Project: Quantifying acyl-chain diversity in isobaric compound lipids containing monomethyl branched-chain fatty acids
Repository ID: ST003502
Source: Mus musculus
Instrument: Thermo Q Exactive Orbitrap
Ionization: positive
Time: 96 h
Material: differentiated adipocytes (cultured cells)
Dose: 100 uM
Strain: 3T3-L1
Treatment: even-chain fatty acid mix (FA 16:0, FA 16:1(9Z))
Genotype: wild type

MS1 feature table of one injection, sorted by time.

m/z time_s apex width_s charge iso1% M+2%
592.566 1269 5.3e5 6 1 38 -
702.566 1269 4.6e5 7 1 52 -
840.647 1270 1.1e6 7 1 50 15
824.613 1270 5.5e5 10 1 48 -
802.632 1271 3.0e6 10 1 52 -
821.651 1271 1.4e6 6 1 57 15
772.621 1271 1.0e6 11 1 45 -
798.637 1271 6.8e5 10 - - -
761.653 1271 4.1e5 7 1 44 -
385.273 1271 3.8e5 6 - - -
832.240 1271 1.8e6 6 - - -
833.241 1271 1.6e6 6 - - -
834.239 1271 1.4e6 6 1 54 24
605.584 1271 7.6e5 6 1 36 -
746.605 1271 4.9e5 7 1 44 -
577.480 1272 1.9e6 5 1 35 7
537.487 1272 1.0e6 6 1 34 -
603.495 1273 3.6e6 7 1 39 9
563.503 1273 1.9e6 7 1 45 -
804.634 1273 1.3e6 10 1 36 11
313.273 1273 1.2e6 7 1 16 -
299.258 1273 1.1e6 5 1 17 -
572.524 1273 9.2e5 5 1 31 -
339.289 1273 8.0e5 6 1 25 -
648.556 1273 6.5e5 6 1 44 -
589.519 1273 5.2e5 7 1 41 -
653.509 1273 3.7e5 7 - - -
780.590 1274 2.1e6 6 1 49 -
624.556 1274 1.9e6 6 1 42 -
547.472 1274 1.2e6 7 1 37 -
629.511 1274 1.1e6 7 1 38 -
325.273 1274 8.4e5 6 1 21 -
782.649 1274 8.3e5 8 1 57 22
802.574 1274 4.5e5 8 1 51 -
581.513 1274 4.1e5 6 1 41 -
521.456 1274 3.9e5 9 1 47 -
635.524 1274 3.3e5 5 1 33 -
722.629 1275 3.4e6 7 1 50 12
381.299 1275 3.4e6 7 1 29 4
736.644 1275 2.7e6 7 1 48 -
673.480 1275 2.4e6 7 1 43 13
666.566 1275 1.4e6 8 1 47 -
776.556 1276 2.1e6 6 1 38 -
717.564 1277 8.1e5 9 1 56 15
798.539 1277 4.8e5 6 1 46 -
568.566 1277 4.0e5 4 1 44 -
712.608 1278 2.2e6 10 1 40 13
773.653 1278 2.1e6 8 1 23 -
748.620 1278 1.9e6 6 1 47 -
788.615 1278 1.7e6 3 - - -
467.373 1278 1.1e6 11 1 31 -
822.754 1278 6.7e5 3 - - -
820.738 1278 6.5e5 4 1 53 -
848.769 1278 5.4e5 5 - - -
795.635 1278 4.3e5 7 - - -
850.784 1278 4.0e5 3 - - -
732.553 1278 3.8e5 5 - - -
790.626 1278 3.4e5 5 - - -
743.579 1278 3.2e6 11 - - -
759.551 1278 4.2e5 11 1 49 20
710.627 1279 9.1e5 13 1 49 -
367.284 1279 5.2e5 7 - - -
772.273 1279 3.7e5 5 - - -
773.274 1279 3.3e5 5 - - -
600.519 1280 3.2e6 8 1 45 8
668.582 1280 1.7e6 13 1 47 -
696.612 1280 1.1e6 13 1 51 12
683.600 1280 8.5e5 13 1 27 -
647.465 1280 7.9e5 13 1 40 13
605.475 1280 5.4e5 7 1 25 -
781.672 1280 3.7e5 12 - - -
655.568 1281 2.5e6 13 1 23 8
744.582 1281 1.6e6 12 1 34 -
353.268 1281 9.0e5 6 1 21 -
818.649 1281 7.5e5 10 1 45 -
355.284 1281 6.8e5 13 1 26 -
778.655 1281 5.5e5 10 1 63 -
796.665 1281 5.4e5 6 1 68 -
820.582 1281 4.3e5 6 1 53 -
764.639 1282 3.4e6 11 1 59 -
766.655 1282 1.9e6 11 1 51 18
798.600 1282 1.8e6 6 1 52 15
1152.108 1282 1.7e6 6 1 71 32
769.594 1282 1.4e6 12 1 56 -
774.635 1282 9.8e5 14 1 54 -
794.685 1282 7.9e5 11 1 55 -
1265.846 1282 7.9e5 7 1 68 28
1287.828 1282 5.8e5 7 1 75 34
822.716 1282 4.7e5 11 1 56 19
493.388 1282 4.3e5 10 1 40 -
829.651 1282 3.3e5 12 - - -
624.640 1283 3.6e6 6 1 43 11
282.279 1283 1.9e6 6 1 22 -
310.310 1283 1.7e6 6 1 23 -
465.357 1283 1.5e6 10 1 33 -
609.604 1283 1.2e6 7 - - -
972.734 1283 1.0e6 7 1 61 31
994.716 1283 9.9e5 6 1 47 21
780.670 1283 7.1e5 12 - - -
792.671 1283 6.7e5 11 1 59 -
603.522 1283 6.3e5 6 1 41 -
706.598 1283 5.5e5 10 1 50 -
623.619 1283 5.0e5 8 - - -
662.571 1283 4.3e5 8 1 48 -
309.326 1283 4.2e5 6 - - -
1130.126 1283 4.2e5 6 1 84 -
596.609 1283 4.1e5 6 1 37 -
678.566 1284 2.9e6 11 1 46 -
549.488 1284 7.1e5 10 1 41 -
281.295 1284 6.3e5 6 1 22 -
808.701 1284 6.1e5 12 1 58 -
824.653 1284 5.7e5 7 1 62 -
636.555 1284 4.1e5 9 1 35 -
686.570 1284 3.6e5 5 1 59 -
714.565 1284 3.4e5 6 1 49 -
799.668 1284 2.6e6 8 1 52 18
821.650 1284 6.4e5 8 1 49 16
768.590 1284 6.0e5 7 - - -
752.556 1285 8.3e5 8 1 52 -
704.557 1285 6.2e5 6 1 42 -
730.574 1286 3.6e6 8 1 50 -
816.647 1286 2.4e6 10 1 56 -
683.521 1286 5.0e5 10 1 42 -
838.629 1287 4.3e5 9 1 48 24
968.700 1288 5.2e5 6 1 68 24
770.648 1288 4.7e5 20 1 64 -
946.718 1289 7.2e5 6 1 64 22
826.668 1289 5.5e5 7 1 51 -
780.590 1289 4.7e5 8 1 57 -
790.630 1290 1.6e6 7 1 59 -
842.662 1290 9.9e5 8 1 46 21
369.351 1290 7.8e5 8 1 34 -
742.620 1290 5.1e5 12 1 55 -
851.638 1290 4.6e5 6 1 54 29
1592.439 1290 3.4e5 5 1 82 48
903.653 1291 4.1e5 6 1 48 -
757.637 1292 8.8e5 13 1 27 -
761.589 1293 1.1e6 11 - - -
906.259 1293 8.9e5 6 1 81 78
643.527 1294 2.6e6 7 1 45 -
603.534 1294 1.2e6 7 1 44 -
395.315 1294 7.4e5 15 1 34 -
732.585 1294 6.8e5 18 1 55 19
607.469 1294 4.8e5 6 1 45 -
807.689 1294 3.2e5 8 - - -
586.540 1295 3.5e6 6 1 45 11
782.605 1295 2.3e6 7 1 58 -
633.485 1295 9.0e5 6 1 37 -
673.527 1295 5.7e5 15 1 30 -
1186.018 1295 5.4e5 4 1 60 32
804.587 1295 5.0e5 7 1 54 -
621.545 1295 3.6e5 5 1 44 -
667.528 1296 3.0e6 5 1 45 10
381.299 1296 1.1e6 7 1 31 -
595.529 1296 9.8e5 7 1 40 -
808.622 1296 9.1e5 8 - - -
645.545 1296 5.3e5 6 1 60 22
629.550 1296 4.9e5 7 1 63 -
782.649 1296 4.4e5 10 1 53 -
683.498 1296 3.6e5 5 1 35 64
569.513 1296 3.3e5 7 1 48 -
341.304 1297 1.2e6 7 1 22 -
687.496 1297 8.6e5 15 - - -
535.472 1297 7.0e5 6 1 38 -
794.649 1297 6.6e5 7 1 68 -
690.601 1297 5.5e5 7 1 49 -
688.587 1297 5.3e5 6 1 66 -
690.567 1297 4.5e5 7 1 48 -
467.372 1297 4.5e5 11 - - -
453.357 1297 4.0e5 10 - - -
561.488 1297 3.3e5 6 1 57 -
726.623 1297 2.2e6 10 1 51 -
762.593 1297 5.6e5 12 - - -
311.257 1297 4.4e5 8 1 23 -
716.581 1297 4.4e5 10 1 58 -
756.634 1298 2.0e6 12 - - -
768.634 1298 1.8e6 9 1 60 -
773.591 1298 7.4e5 8 1 71 -
728.581 1298 7.1e5 5 1 41 -
796.664 1298 5.3e5 10 1 67 -
672.525 1299 2.2e6 15 - - -
693.583 1299 7.6e5 22 - - -
688.498 1299 4.1e5 15 1 32 -
792.670 1300 2.4e6 6 1 61 -
757.594 1300 9.1e5 12 1 50 -
630.618 1300 5.3e5 7 1 50 -
575.501 1300 3.5e5 10 - - -
696.613 1301 3.5e6 11 1 48 14
752.639 1301 2.0e6 12 1 54 29
367.284 1301 1.8e6 6 1 21 -
661.480 1301 1.4e6 10 1 43 15
369.299 1301 1.2e6 10 1 21 -
725.648 1301 8.9e5 10 1 21 -
619.490 1301 8.0e5 8 1 41 -
596.597 1302 3.7e6 7 1 45 13
549.487 1302 9.1e5 7 1 36 -
602.586 1302 4.0e5 5 1 45 -
705.586 1302 3.3e5 8 - - -
784.615 1303 4.0e5 15 - - -
620.597 1303 3.2e5 7 1 47 -
531.440 1303 7.5e5 8 1 40 -
832.701 1303 4.8e5 8 1 63 -
680.701 1304 9.1e5 7 1 49 13
835.666 1305 2.6e6 8 1 50 19
579.582 1305 1.5e6 7 1 44 10
766.655 1306 3.7e6 6 1 49 -
576.571 1306 1.3e6 7 1 50 -
594.582 1306 9.6e5 7 1 42 -
778.654 1306 7.4e5 16 1 63 -
604.602 1306 6.0e5 6 1 52 -
622.613 1306 4.1e5 5 1 53 -
616.564 1306 3.3e5 6 1 45 -
628.602 1307 3.2e6 6 1 47 10
646.613 1307 2.7e6 6 1 52 14
692.582 1307 1.2e6 17 - - -
669.598 1309 4.9e5 4 - - -
827.704 1309 4.5e5 6 1 51 -
547.472 1310 8.9e5 10 1 43 -
521.456 1310 3.7e5 10 1 34 -
808.702 1310 1.1e6 10 1 53 -
640.623 1310 1.1e6 7 1 44 9
519.440 1310 4.6e5 7 - - -
980.278 1311 5.8e5 6 1 88 93
760.584 1312 9.0e5 4 1 51 -
789.684 1312 7.0e5 8 1 56 -
704.582 1312 7.0e5 6 - - -
788.615 1312 4.4e5 3 1 61 -
602.587 1313 1.7e6 5 1 42 10
642.580 1313 7.0e5 4 1 45 -
832.664 1314 1.5e6 7 1 51 24
620.597 1314 1.3e6 7 1 55 -
810.681 1314 1.3e6 7 1 49 26
730.597 1314 6.9e5 7 1 46 -
711.553 1314 4.1e5 18 1 51 -
756.637 1314 3.4e5 12 1 53 -
664.587 1314 3.3e5 7 1 46 -
706.597 1315 2.8e6 16 1 58 -
828.677 1315 4.4e5 18 1 49 -
782.650 1315 4.0e5 13 1 60 -
605.510 1315 3.5e5 7 1 42 -
736.644 1316 2.9e6 9 1 50 -
750.659 1316 2.3e6 7 1 47 -
467.373 1316 1.9e6 9 1 33 7
409.331 1316 1.4e6 6 1 27 -
701.511 1316 1.3e6 8 1 46 17
792.671 1316 1.2e6 12 - - -
765.681 1316 9.5e5 6 - - -
575.502 1316 8.9e5 6 1 38 -
631.527 1316 4.1e5 7 1 48 -
565.519 1316 3.7e5 7 1 40 -
745.594 1317 2.6e6 9 1 51 14
626.572 1317 8.4e5 7 1 44 -
1322.070 1317 5.5e5 6 1 104 52
806.687 1317 5.5e5 10 1 59 -
655.627 1317 5.2e5 7 - - -
796.701 1317 5.0e5 21 - - -
782.685 1317 5.0e5 32 - - -
600.554 1317 4.5e5 5 1 40 -
699.632 1317 3.4e5 11 - - -
383.315 1317 3.7e6 6 1 27 3
549.487 1317 3.7e6 5 1 38 -
675.495 1317 3.2e6 8 1 48 16
1296.054 1317 1.2e6 5 1 88 37
823.665 1317 1.1e6 8 1 41 -
805.651 1317 7.2e5 9 - - -
523.471 1317 5.6e5 6 1 29 -
637.541 1317 5.0e5 4 1 45 -
727.507 1317 4.2e5 7 1 52 -
1049.799 1318 5.0e5 9 1 64 20
717.481 1318 3.9e5 8 1 43 43
831.667 1318 3.8e5 10 - - -
808.663 1318 3.4e5 7 - - -
793.673 1319 7.0e5 12 - - -
786.681 1319 4.4e5 5 1 50 -
797.627 1319 3.9e5 12 1 79 -
811.643 1319 3.5e5 9 - - -
771.610 1320 1.7e6 10 1 47 17
493.388 1320 7.4e5 10 1 32 -
616.603 1321 8.2e5 5 1 47 -
634.613 1321 7.4e5 6 1 50 -
820.703 1321 5.6e5 16 1 50 -
654.612 1321 3.5e5 3 - - -
795.690 1322 3.7e5 15 - - -
563.502 1322 3.2e5 8 1 51 -
784.621 1323 1.4e6 9 1 63 -
355.284 1323 9.4e5 11 1 23 -
806.599 1323 4.0e5 8 1 47 -
369.299 1323 3.5e5 10 1 26 -
758.605 1323 3.6e6 7 1 52 -
633.506 1323 1.9e6 11 1 41 10
780.588 1323 8.5e5 7 1 49 -
822.717 1323 8.0e5 18 1 55 -
551.503 1323 3.5e5 13 1 36 -
852.684 1323 3.4e5 7 - - -
631.557 1324 3.8e5 15 1 37 -
415.272 1324 3.2e5 22 - - -
666.687 1325 3.8e6 7 1 45 12
615.579 1325 3.4e6 7 1 43 11
638.656 1325 2.8e6 7 1 42 11
820.664 1325 2.3e6 6 1 51 26
798.681 1325 1.7e6 6 1 53 22
310.310 1325 1.6e6 6 1 21 -
664.587 1325 1.5e6 6 1 49 -
780.670 1325 1.4e6 7 1 51 -
974.750 1325 1.2e6 5 1 56 17
996.732 1325 1.0e6 5 1 52 19
669.543 1325 8.8e5 5 1 42 -
637.635 1325 5.5e5 5 - - -
786.632 1325 4.2e5 11 - - -
341.305 1325 3.9e5 7 1 28 -
718.598 1325 3.3e5 20 - - -
652.672 1326 1.6e6 6 1 43 10
647.458 1326 1.2e6 6 1 50 -
1208.171 1326 4.7e5 5 1 109 40
309.326 1326 4.4e5 6 - - -
956.738 1326 3.2e5 5 1 42 -
827.671 1327 5.1e5 18 - - -
1054.297 1328 4.7e5 6 1 96 97
590.587 1328 3.8e5 7 1 37 -
860.733 1329 1.6e6 6 1 62 -
760.617 1329 7.2e5 11 1 46 13
535.472 1329 5.7e5 6 1 46 -
608.597 1329 3.7e5 7 1 34 -
789.621 1329 3.3e5 6 1 60 -
547.472 1329 3.0e6 7 1 38 -
722.629 1329 2.8e6 20 1 52 -
837.736 1329 1.6e6 7 - - -
521.456 1329 7.7e5 22 - - -
865.689 1329 7.2e5 8 1 53 -
784.666 1329 6.0e5 12 1 68 22
715.527 1329 5.2e5 14 1 41 -
819.707 1329 4.4e5 9 - - -
699.553 1330 3.2e6 12 1 47 12
841.688 1330 2.4e6 7 1 54 -
720.613 1330 1.8e6 15 1 58 -
815.671 1330 8.2e5 5 1 60 16
813.658 1330 5.0e5 19 - - -
395.315 1332 1.1e6 13 1 32 -
397.331 1332 8.2e5 8 1 21 -
810.638 1332 6.2e5 7 1 65 -
697.616 1333 3.4e6 14 - - -
770.650 1333 8.3e5 9 - - -
675.543 1333 7.5e5 13 1 21 -
668.535 1333 3.4e5 10 - - -
775.607 1333 3.4e5 8 1 51 -
616.603 1334 7.0e5 6 1 50 -
634.613 1334 6.8e5 6 1 47 -
579.534 1335 1.4e6 7 1 40 10
796.666 1335 5.7e5 8 1 68 -
674.540 1336 3.2e6 13 - - -
689.511 1336 1.4e6 13 1 45 18
640.587 1336 1.3e6 7 1 43 -
619.527 1336 1.1e6 6 1 41 8
844.677 1336 1.0e6 6 1 56 18
645.543 1336 8.4e5 6 1 37 10
754.654 1336 6.3e5 11 - - -
771.654 1336 5.0e5 8 1 35 -
313.273 1336 4.8e5 8 - - -
409.331 1336 4.6e5 5 1 23 -
339.289 1336 3.9e5 7 1 21 -
916.708 1336 7.8e5 6 1 67 19
614.572 1336 7.7e5 6 - - -
383.315 1336 7.3e5 7 1 25 -
563.503 1336 7.1e5 6 1 40 -
341.305 1336 6.5e5 6 1 25 -
605.550 1336 4.9e5 7 1 38 -
663.496 1336 3.9e5 10 1 40 -
921.664 1336 3.2e5 7 - - -
647.522 1337 2.0e6 11 1 44 11
537.487 1337 4.7e5 6 1 36 -
834.718 1338 1.6e6 8 1 60 -
735.734 1339 3.3e5 6 1 55 -
737.648 1340 1.9e6 13 - - -
437.362 1340 1.1e6 5 1 24 -
779.695 1340 9.1e5 11 - - -
839.676 1340 9.0e5 16 1 57 -
729.542 1340 8.1e5 12 1 47 20
801.696 1340 5.5e5 11 - - -
545.456 1340 3.4e5 12 1 45 -
836.733 1341 2.6e6 10 - - -
764.675 1341 1.8e6 12 1 57 -
806.686 1341 7.6e5 7 1 45 -
732.614 1341 5.6e5 24 - - -
778.655 1341 3.9e5 8 1 58 -
780.670 1342 1.4e6 7 1 55 -
369.299 1342 1.2e6 10 1 27 -
577.518 1342 5.6e5 8 1 37 -
785.624 1342 5.5e5 5 1 50 -
1128.315 1342 5.8e5 5 1 90 83
551.503 1342 4.3e5 5 1 46 -
746.628 1342 3.6e5 22 1 43 -
632.634 1343 1.1e6 5 1 37 -
650.640 1343 5.0e5 10 1 45 -
823.721 1343 4.2e5 23 - - -
810.717 1345 2.1e6 10 1 53 -
815.672 1345 1.2e6 7 1 62 -
519.440 1345 5.4e5 9 - - -
876.725 1345 4.2e5 10 - - -
264.268 1345 4.2e5 10 - - -
604.602 1346 3.5e6 6 1 46 12
